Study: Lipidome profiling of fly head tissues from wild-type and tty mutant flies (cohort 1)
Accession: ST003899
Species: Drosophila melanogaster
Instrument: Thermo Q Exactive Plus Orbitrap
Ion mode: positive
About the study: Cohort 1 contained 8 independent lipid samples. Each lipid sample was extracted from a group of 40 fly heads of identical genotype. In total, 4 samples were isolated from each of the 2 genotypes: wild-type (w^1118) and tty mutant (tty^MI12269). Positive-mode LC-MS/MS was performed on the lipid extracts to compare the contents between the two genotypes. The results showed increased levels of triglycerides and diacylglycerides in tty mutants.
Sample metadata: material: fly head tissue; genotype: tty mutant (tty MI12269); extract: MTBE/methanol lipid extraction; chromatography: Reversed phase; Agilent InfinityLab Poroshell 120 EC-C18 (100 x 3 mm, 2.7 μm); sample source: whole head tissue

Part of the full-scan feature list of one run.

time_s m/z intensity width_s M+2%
720 802.522 1.1e5 13 -
720 554.193 9.9e4 7 -
720 836.505 9.7e4 7 -
720 535.300 7.0e4 5 -
721 720.517 5.9e5 13 12
721 458.384 2.9e5 9 -
721 820.453 1.5e5 11 -
721 814.559 1.2e5 6 -
721 614.462 1.1e5 16 -
721 554.441 1.0e5 12 -
721 731.505 9.2e4 15 -
721 632.428 8.3e4 12 -
721 423.347 7.8e4 12 -
721 538.387 6.9e4 7 -
721 447.337 6.6e4 12 -
721 390.394 3.7e5 8 -
721 791.482 1.6e5 8 -
721 740.522 1.3e5 23 -
721 446.384 1.1e5 6 -
721 364.233 9.5e4 44 -
722 367.318 7.2e5 10 -
722 770.533 1.8e5 14 -
722 327.326 1.7e5 10 -
722 388.359 1.5e5 7 -
722 840.550 1.3e5 6 -
722 780.516 1.1e5 6 -
722 576.497 1.1e5 16 -
723 730.502 2.0e5 13 -
723 425.341 1.8e5 10 -
723 541.530 8.9e4 6 -
723 376.378 8.8e4 7 -
723 311.258 8.8e4 31 -
723 774.528 7.7e4 8 -
723 568.421 7.6e4 14 -
723 454.425 6.8e5 11 -
723 436.415 3.7e5 12 -
723 552.197 3.7e5 11 -
723 814.522 3.4e5 14 18
723 411.383 2.2e5 12 -
723 347.343 2.0e5 9 -
723 368.321 1.9e5 8 -
723 402.394 1.5e5 20 -
723 383.292 9.0e4 8 -
723 620.428 8.7e4 13 -
723 761.543 7.5e4 8 -
723 411.347 7.1e4 7 -
723 339.289 6.7e4 8 -
724 664.518 2.3e5 8 -
724 613.515 1.5e5 7 -
724 797.543 9.8e4 8 -
724 843.499 9.0e4 13 -
724 462.370 8.9e4 8 -
724 771.537 1.3e5 9 -
724 374.399 1.0e5 13 -
724 332.228 8.3e4 14 -
724 473.318 7.7e4 9 -
725 312.326 5.8e5 9 -
725 405.300 4.0e5 18 -
725 647.491 1.5e5 11 -
725 373.273 1.4e5 9 -
725 567.534 1.3e5 14 -
725 644.509 1.3e5 12 -
725 724.512 1.2e5 8 -
725 720.489 9.2e4 5 -
725 416.410 9.0e4 10 -
725 426.344 7.2e4 8 -
725 770.496 2.1e5 15 -
725 828.538 1.7e5 6 -
725 800.528 1.7e5 11 -
726 331.225 6.9e5 11 -
726 562.491 2.7e5 17 -
726 767.483 2.5e5 7 -
726 683.674 1.3e5 6 -
726 836.556 1.1e5 5 -
726 446.249 9.8e4 18 -
726 880.553 8.4e4 26 -
726 821.517 4.4e5 15 -
726 389.381 2.8e5 10 -
726 746.504 1.9e5 6 -
726 386.272 1.4e5 6 -
727 771.500 1.1e5 19 -
727 340.320 7.2e4 4 -
727 649.660 7.0e4 4 -
727 561.488 6.4e5 14 -
727 682.670 3.1e5 8 -
727 426.449 1.2e5 11 -
727 612.163 1.2e5 8 -
727 704.652 1.1e5 6 -
727 801.530 9.5e4 12 -
727 412.434 9.3e4 9 -
727 829.541 8.3e4 7 -
727 620.880 8.0e4 5 -
727 725.516 7.9e4 8 -
728 495.569 9.9e4 11 -
728 678.470 8.0e4 19 -
728 854.556 7.7e4 9 -
728 662.644 9.6e4 5 -
728 563.494 8.2e4 10 -
728 774.548 6.7e4 3 -
729 460.436 1.0e5 11 -
729 355.320 8.8e4 30 -
729 378.323 8.1e4 9 -
729 1197.871 7.4e4 5 -
729 591.947 7.3e4 23 -
729 840.537 6.3e5 12 -
729 689.494 2.5e5 16 -
729 385.406 1.3e5 8 -
729 396.394 1.2e5 13 -
729 658.444 1.0e5 10 -
729 765.537 9.6e4 5 -
729 496.376 8.5e4 4 -
729 648.495 7.9e4 8 -
729 621.974 6.6e4 17 -
730 369.384 8.1e5 13 -
730 678.686 4.9e5 9 -
730 778.523 4.7e5 22 -
730 523.472 4.6e5 14 -
730 411.431 2.6e5 9 -
730 897.488 2.3e5 9 -
730 397.415 2.1e5 12 -
730 568.357 2.1e5 12 -
730 393.333 1.6e5 11 -
730 773.543 1.5e5 6 -
730 504.441 1.4e5 14 -
730 946.637 1.0e5 6 -
730 610.404 7.4e4 5 -
730 860.633 4.3e5 8 -
730 303.304 2.8e5 9 -
730 393.372 1.1e5 3 -
730 303.298 9.5e4 3 -
730 662.520 7.9e4 12 -
730 359.294 7.0e4 5 -
730 652.457 6.6e4 5 -
731 318.248 4.4e5 9 -
731 314.296 4.3e5 10 -
731 746.495 3.3e5 12 -
731 494.566 2.4e5 8 -
731 698.556 1.9e5 9 -
731 574.539 1.3e5 7 -
731 828.552 6.0e5 12 -
731 425.446 5.0e5 11 -
731 831.499 4.5e5 11 -
731 744.517 4.1e5 13 -
731 764.534 3.6e5 14 -
731 790.522 3.5e5 13 -
731 388.414 2.8e5 12 -
731 761.505 2.4e5 9 -
731 712.512 2.1e5 12 -
731 779.526 2.0e5 18 -
731 708.686 2.0e5 8 -
731 700.536 1.1e5 8 -
731 647.476 1.1e5 13 -
731 552.497 1.0e5 15 -
731 1196.868 1.0e5 7 -
731 610.434 8.7e4 11 -
731 356.352 8.2e4 3 -
732 745.501 6.8e5 12 -
732 904.590 2.3e5 12 -
732 708.481 2.0e5 10 -
732 788.427 1.8e5 6 -
732 333.219 1.4e5 8 -
732 884.524 1.2e5 5 -
732 854.537 1.1e5 4 -
732 703.537 9.8e4 8 -
732 704.690 7.4e4 9 -
733 537.488 2.3e5 19 -
733 747.500 1.6e5 9 -
733 518.442 1.2e5 14 -
733 338.542 1.0e5 13 -
733 728.512 6.7e4 3 -
733 376.297 3.8e5 12 -
733 861.637 3.2e5 8 -
733 841.541 2.7e5 12 -
733 791.526 2.0e5 9 -
733 362.330 1.7e5 7 -
733 863.545 1.6e5 8 -
733 699.664 1.3e5 4 -
733 363.228 1.2e5 8 -
733 862.520 1.1e5 11 -
733 451.426 1.0e5 11 -
733 545.281 9.8e4 6 -
733 900.559 9.6e4 12 -
733 343.320 9.3e4 19 -
733 774.527 8.1e4 5 -
734 688.490 5.3e5 18 -
734 587.503 5.2e5 16 -
734 322.318 4.7e5 10 -
734 865.563 4.4e5 17 -
734 540.326 4.2e5 13 -
734 756.517 3.7e5 15 -
734 698.473 3.2e5 10 -
734 573.535 2.9e5 13 -
734 607.481 2.7e5 12 -
734 848.536 2.2e5 8 -
734 748.539 1.7e5 13 -
734 575.551 1.5e5 10 -
734 524.475 1.4e5 17 -
734 737.479 1.1e5 16 -
734 695.485 1.1e5 8 -
734 569.361 1.0e5 8 -
734 351.362 8.5e4 3 -
734 579.293 8.1e4 5 -
734 589.948 8.0e4 12 -
734 709.690 7.6e4 9 -
734 378.323 7.5e4 5 -
734 368.360 6.7e4 10 -
734 805.936 1.8e5 9 -
734 857.564 1.0e5 12 -
734 417.300 9.2e4 13 -
734 449.911 6.4e4 3 -
735 385.331 1.3e5 19 -
735 650.005 6.8e4 32 -
735 750.528 2.5e5 12 -
735 447.347 2.1e5 6 -
735 878.965 1.6e5 5 -
735 960.652 1.2e5 11 -
735 538.491 1.0e5 16 -
735 781.674 7.0e4 4 -
736 395.331 4.2e5 23 -
736 666.498 1.4e5 12 -
736 746.568 1.3e5 13 -
736 608.484 1.1e5 10 -
736 885.632 1.1e5 10 -
736 773.521 1.0e5 3 -
736 311.258 9.8e4 17 -
736 847.532 3.8e5 12 -
736 576.554 8.9e4 10 -
736 358.331 7.7e4 4 -
736 486.430 7.0e4 4 -
737 465.318 1.6e5 8 -
737 780.671 9.1e4 10 -
737 674.520 8.1e4 10 -
737 301.141 7.2e4 7 -
737 744.562 5.9e5 12 -
737 551.494 5.7e5 16 -
737 651.507 3.3e5 9 -
737 712.490 2.3e5 15 -
737 814.542 2.1e5 11 -
737 384.383 1.9e5 5 -
737 481.444 1.7e5 8 -
737 383.315 1.7e5 9 -
737 736.475 1.5e5 13 -
737 516.426 1.1e5 12 -
737 589.567 1.1e5 12 -
737 403.232 1.0e5 14 -
737 879.467 9.8e4 10 -
737 425.362 9.1e4 13 -
737 368.264 8.9e4 7 -
737 402.358 7.9e4 11 -
737 788.928 7.8e4 3 -
737 735.536 7.7e4 4 -
738 488.394 2.9e5 9 -
738 462.430 2.0e5 21 -
738 396.334 1.8e5 15 -
738 838.506 1.3e5 9 -
738 308.279 1.3e5 30 -
738 442.301 1.3e5 4 -
738 686.474 1.0e5 21 -
738 372.347 8.1e4 5 -
738 946.638 6.9e4 4 -
738 544.457 3.3e5 15 -
738 793.498 2.8e5 9 -
738 367.357 2.4e5 15 -
738 723.919 1.8e5 12 -
738 437.362 1.6e5 8 -
738 704.486 1.5e5 13 -
738 797.517 1.4e5 12 -
738 530.441 1.3e5 9 -
738 456.404 9.6e4 13 -
738 568.457 8.8e4 7 -
739 480.441 3.9e5 12 -
739 744.934 3.8e5 10 -
739 547.520 1.3e5 12 -
739 646.525 1.1e5 13 -
739 379.357 8.7e4 8 -
739 766.559 2.1e5 6 -
739 796.548 1.8e5 12 -
739 791.551 1.2e5 12 -
739 829.570 6.9e4 10 -
740 805.541 4.6e5 13 -
740 799.559 4.5e5 11 -
740 760.548 1.4e5 4 -
740 798.526 1.4e5 7 -
740 686.888 1.1e5 10 -
740 842.567 8.7e4 4 -
740 434.882 8.5e4 39 -
740 744.432 4.1e5 10 -
740 619.481 2.6e5 10 -
740 724.421 1.6e5 5 -
740 554.341 1.5e5 21 -
740 808.499 1.5e5 8 -
740 484.399 1.4e5 14 -
740 726.422 1.4e5 9 -
740 1012.641 1.3e5 7 -
740 684.460 1.3e5 12 -
740 827.589 1.3e5 9 -
740 744.486 1.1e5 11 -
740 728.522 9.1e4 6 -
740 787.494 8.6e4 17 -
740 359.294 7.0e4 8 -
740 839.525 6.9e4 4 -
741 472.399 5.7e5 11 -
741 816.574 3.2e5 10 -
741 588.507 2.2e5 17 -
741 620.484 1.8e5 6 -
741 533.884 1.4e5 10 -
741 582.207 1.2e5 9 -
741 351.325 9.5e4 11 -
741 802.559 8.3e4 6 -
741 383.331 7.8e4 4 -
741 548.523 7.1e4 5 -
741 714.506 5.1e5 25 -
741 704.397 4.6e5 10 -
741 724.489 4.3e5 9 -
741 776.544 2.7e5 11 -
741 749.544 2.2e5 9 -
741 787.926 1.6e5 3 -
741 468.441 1.3e5 9 -
741 383.352 1.1e5 12 -
741 524.407 9.9e4 12 -
741 463.434 8.9e4 19 -
741 351.362 7.7e4 10 -
741 812.491 7.0e4 8 -
742 782.532 4.6e5 13 -
742 732.517 4.5e5 11 -
742 740.535 3.8e5 10 -
742 642.436 1.6e5 10 -
742 460.399 1.4e5 10 -
742 668.509 8.7e4 10 -
742 311.294 8.4e4 11 -
742 745.437 2.0e5 8 -
742 1011.638 1.5e5 9 -
742 404.373 1.4e5 10 -
742 861.594 1.2e5 3 -
742 686.387 1.1e5 6 -
742 389.318 9.6e4 6 -
742 828.594 8.9e4 7 -
742 754.501 8.3e4 8 -
742 498.452 7.9e4 13 -
742 650.005 6.9e4 7 -
743 587.551 2.5e5 13 -
743 873.489 1.6e5 3 -
743 777.547 1.2e5 13 -
743 342.308 9.3e4 6 -
743 797.939 6.5e5 11 -
743 578.513 3.4e5 12 -
743 773.515 3.3e5 13 -
743 521.439 2.9e5 17 -
743 359.352 2.7e5 10 -
743 743.483 1.8e5 10 -
743 770.532 1.8e5 13 -
743 545.461 1.6e5 10 -
743 574.433 1.4e5 9 -
743 490.462 9.6e4 7 -
743 443.366 9.1e4 12 -
743 754.531 7.7e4 6 -
743 500.431 7.2e4 8 -
743 825.534 7.0e4 4 -
743 357.336 6.5e4 5 -
744 773.552 5.7e5 14 -
744 649.491 4.7e5 13 -
744 622.444 3.4e5 11 -
744 705.515 3.2e5 10 -
744 441.297 2.7e5 21 -
744 602.857 1.1e5 15 -
744 936.653 1.1e5 7 -
744 799.444 9.1e4 18 -
744 830.574 8.8e4 9 -
744 425.341 8.2e4 5 -
744 705.902 7.9e4 4 -
744 806.545 1.3e5 13 -
744 981.499 9.5e4 13 -
744 536.220 9.0e4 8 -
745 772.512 6.3e5 13 -
745 690.551 4.4e5 7 -
745 538.483 2.8e5 13 -
745 450.358 1.1e5 11 -
745 403.333 9.3e4 7 -
745 922.637 9.0e4 11 -
745 792.537 8.2e4 16 -
745 834.568 7.7e4 5 -
745 848.606 7.1e4 4 -
745 309.315 6.8e4 4 -
745 464.373 6.0e5 20 -
745 840.559 5.7e5 15 -
745 507.424 4.3e5 15 -
745 762.492 4.0e5 17 -
745 573.430 3.9e5 10 -
745 376.378 1.9e5 9 -
745 326.341 1.3e5 6 -
745 616.478 1.0e5 12 -
745 788.932 9.7e4 6 -
745 726.527 8.2e4 12 -
745 643.440 6.4e4 9 -
746 823.533 3.8e5 12 -
746 388.212 1.2e5 18 -
747 798.441 6.2e5 12 -
747 633.887 2.4e5 11 -
747 722.532 2.3e5 12 -
747 381.372 1.2e5 26 -
